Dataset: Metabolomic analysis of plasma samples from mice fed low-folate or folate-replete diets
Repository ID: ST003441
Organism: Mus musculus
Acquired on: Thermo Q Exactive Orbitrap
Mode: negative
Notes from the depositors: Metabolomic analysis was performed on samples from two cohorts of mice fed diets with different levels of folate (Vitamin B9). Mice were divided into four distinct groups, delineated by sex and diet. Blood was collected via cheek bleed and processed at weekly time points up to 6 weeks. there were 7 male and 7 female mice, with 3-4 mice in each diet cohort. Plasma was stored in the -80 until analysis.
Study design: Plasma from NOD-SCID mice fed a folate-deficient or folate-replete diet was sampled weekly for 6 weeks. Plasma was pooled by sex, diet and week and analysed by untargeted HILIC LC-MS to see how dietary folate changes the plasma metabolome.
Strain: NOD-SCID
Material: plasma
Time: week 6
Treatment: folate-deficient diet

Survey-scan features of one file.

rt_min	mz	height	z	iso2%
3.39	144.067	7.8e4	-	-
3.41	101.025	9.1e4	-	-
3.41	188.057	3.0e4	-	-
3.43	174.056	5.5e4	-	-
3.43	224.034	3.5e4	-	-
3.43	83.025	2.7e4	-	-
3.45	376.017	2.8e5	1	-
3.45	96.960	5.1e4	-	-
3.45	376.935	3.8e4	-	-
3.47	145.051	5.3e4	-	-
3.47	158.119	4.7e4	-	-
3.47	261.088	4.2e4	-	-
3.47	453.995	4.0e4	-	-
3.47	413.140	3.7e4	-	-
3.47	227.104	3.7e4	-	-
3.47	298.957	3.5e4	-	-
3.47	233.013	2.7e4	-	-
3.47	329.137	2.5e4	-	-
3.47	169.000	2.5e4	-	-
3.47	742.543	2.4e4	-	-
3.49	125.025	4.5e4	-	-
3.51	343.163	6.9e4	-	-
3.53	139.077	7.6e4	-	-
3.53	104.072	3.3e4	-	-
3.53	119.035	2.8e4	-	-
3.57	401.158	6.3e4	-	-
3.57	186.057	2.4e4	-	-
3.59	231.078	4.9e4	-	-
3.59	282.984	4.7e4	-	-
3.61	227.068	2.9e4	-	-
3.63	111.020	2.1e5	-	-
3.65	425.103	7.5e4	-	-
3.65	297.146	2.6e4	-	-
3.67	167.837	5.0e4	-	-
3.69	411.124	1.5e5	1	-
3.69	180.034	1.0e5	-	-
3.69	411.091	5.2e4	-	-
3.69	193.062	3.7e4	-	-
3.69	171.832	3.1e4	-	-
3.71	414.097	8.9e4	1	-
3.71	147.067	7.0e4	-	-
3.71	251.104	5.1e4	-	-
3.71	275.097	4.3e4	-	-
3.71	255.089	3.7e4	-	-
3.71	380.864	3.2e4	-	-
3.71	237.092	2.7e4	-	-
3.73	137.036	8.5e4	-	-
3.73	396.866	7.3e4	-	-
3.73	292.892	5.6e4	-	-
3.73	335.136	5.5e4	-	-
3.73	414.877	3.8e4	-	-
3.73	310.903	3.4e4	-	-
3.73	167.054	2.8e4	-	-
3.73	138.056	2.7e4	-	-
3.75	203.003	5.3e4	-	-
3.75	203.998	4.5e4	-	-
3.75	238.076	4.3e4	-	-
3.75	177.023	4.0e4	-	-
3.75	233.013	3.0e4	-	-
3.77	227.998	8.8e4	-	-
3.77	229.120	5.6e4	-	-
3.79	126.056	3.1e4	-	-
3.79	221.183	3.0e4	-	-
3.79	92.026	2.7e4	-	-
3.83	474.844	4.7e4	-	-
3.83	220.066	2.9e4	-	-
3.85	210.045	3.2e4	-	-
3.85	166.047	2.6e4	-	-
3.87	416.094	3.2e4	-	-
3.89	202.019	3.1e4	-	-
3.89	200.003	2.9e4	-	-
3.91	261.044	1.4e5	1	-
3.91	169.834	5.9e4	-	-
3.93	436.859	2.6e4	-	-
3.93	116.080	2.6e4	-	-
3.93	136.041	2.5e4	-	-
3.93	164.984	2.4e4	-	-
3.95	378.033	5.9e4	-	-
3.97	172.098	2.9e4	-	-
3.97	827.076	2.4e4	-	-
3.99	195.034	7.9e4	-	-
3.99	251.079	3.3e4	-	-
3.99	132.057	2.9e4	-	-
4.01	212.085	4.9e4	-	-
4.01	226.049	3.7e4	-	-
4.01	269.249	2.8e4	-	-
4.01	211.986	2.5e4	-	-
4.01	236.174	2.4e4	-	-
4.03	213.002	1.1e5	-	-
4.03	273.977	4.3e4	-	-
4.03	200.174	3.6e4	-	-
4.03	401.047	2.7e4	-	-
4.03	309.902	2.6e4	-	-
4.03	465.943	2.4e4	-	-
4.05	79.957	2.3e5	-	-
4.05	463.946	1.4e5	-	-
4.05	233.985	1.2e5	-	-
4.05	423.091	9.7e4	1	-
4.05	158.062	3.9e4	-	-
4.05	309.102	2.5e4	-	-
4.07	132.045	8.8e4	-	-
4.07	446.995	6.7e4	-	-
4.07	135.971	3.7e4	-	-
4.07	219.940	3.0e4	-	-
4.07	167.054	2.7e4	-	-
4.09	211.989	7.6e4	-	-
4.09	385.969	7.5e4	-	-
4.09	211.920	4.8e4	-	-
4.09	189.132	2.6e4	-	-
4.11	211.995	1.7e5	-	-
4.11	107.050	7.9e4	-	-
4.13	464.947	3.5e4	-	-
4.13	77.970	2.9e4	-	-
4.15	165.056	4.7e4	-	-
4.15	252.088	4.2e4	-	-
4.17	148.906	8.1e4	-	-
4.19	353.001	9.6e4	-	-
4.19	430.979	2.7e4	-	-
4.21	222.078	2.3e5	1	-
4.21	259.130	4.0e4	-	-
4.25	188.093	8.1e4	-	-
4.25	164.987	3.5e4	-	-
4.25	277.932	3.4e4	-	-
4.25	279.907	2.7e4	-	-
4.25	271.131	2.6e4	-	-
4.27	178.881	1.5e5	-	-
4.27	180.879	7.6e4	-	-
4.27	207.088	5.2e4	-	-
4.27	225.089	3.4e4	-	-
4.27	235.842	2.6e4	-	-
4.29	131.072	8.1e4	-	-
4.29	396.044	2.8e4	-	-
4.31	112.041	1.3e5	-	-
4.31	312.012	3.2e4	-	-
4.31	166.047	2.7e4	-	-
4.33	453.200	3.9e4	-	-
4.33	284.992	3.2e4	-	-
4.33	94.978	2.8e4	-	-
4.35	280.904	8.8e4	-	-
4.35	158.083	3.0e4	-	-
4.37	200.003	8.0e4	-	-
4.37	440.874	4.3e4	-	-
4.37	302.929	3.6e4	-	-
4.37	398.874	2.5e4	-	-
4.39	134.048	4.4e4	-	-
4.41	273.081	2.6e4	-	-
4.43	276.932	1.3e5	-	-
4.43	215.104	1.1e5	-	-
4.43	223.077	3.5e4	-	-
4.45	387.142	7.5e4	-	-
4.45	320.896	6.5e4	-	-
4.45	219.088	3.0e4	-	-
4.45	151.007	2.8e4	-	-
4.49	379.910	2.6e4	-	-
4.51	197.155	3.5e4	-	-
4.53	221.094	4.5e4	-	-
4.53	338.137	3.8e4	-	-
4.55	275.936	4.3e4	-	-
4.57	185.013	5.8e4	-	-
4.57	380.906	5.6e4	-	-
4.59	293.117	3.6e4	-	-
4.59	195.034	3.2e4	-	-
4.63	168.059	3.1e4	-	-
4.65	174.078	2.8e5	1	-
4.65	110.976	1.3e5	-	-
4.65	256.156	5.7e4	-	-
4.65	371.145	3.3e4	-	-
4.65	392.070	2.7e4	-	-
4.65	150.018	2.7e4	-	-
4.67	220.937	8.6e4	-	-
4.67	385.166	4.9e4	-	-
4.67	219.107	4.6e4	-	-
4.67	472.974	4.3e4	-	-
4.67	149.046	4.1e4	-	-
4.67	155.002	2.6e4	-	-
4.67	741.229	2.5e4	-	-
4.69	400.056	4.8e4	-	-
4.69	394.997	3.2e4	-	-
4.71	221.031	1.1e5	-	-
4.71	202.073	4.4e4	-	-
4.71	135.030	2.6e4	-	-
4.73	117.020	1.5e5	-	-
4.75	73.030	1.6e5	-	-
4.75	166.048	2.6e4	-	-
4.75	325.251	2.5e4	-	-
4.78	199.955	3.1e4	-	-
4.78	110.036	3.1e4	-	-
4.80	358.881	8.7e4	-	-
4.80	339.157	2.9e4	-	-
4.80	518.851	2.5e4	-	-
4.82	334.028	4.4e4	-	-
4.84	160.062	6.2e4	-	-
4.84	114.020	5.7e4	-	-
4.84	242.962	3.1e4	-	-
4.86	219.172	4.5e4	-	-
4.86	188.057	3.2e4	-	-
4.88	147.067	9.2e4	-	-
4.93	125.900	1.4e5	-	-
4.95	112.024	2.5e4	-	-
4.97	130.051	7.9e4	-	-
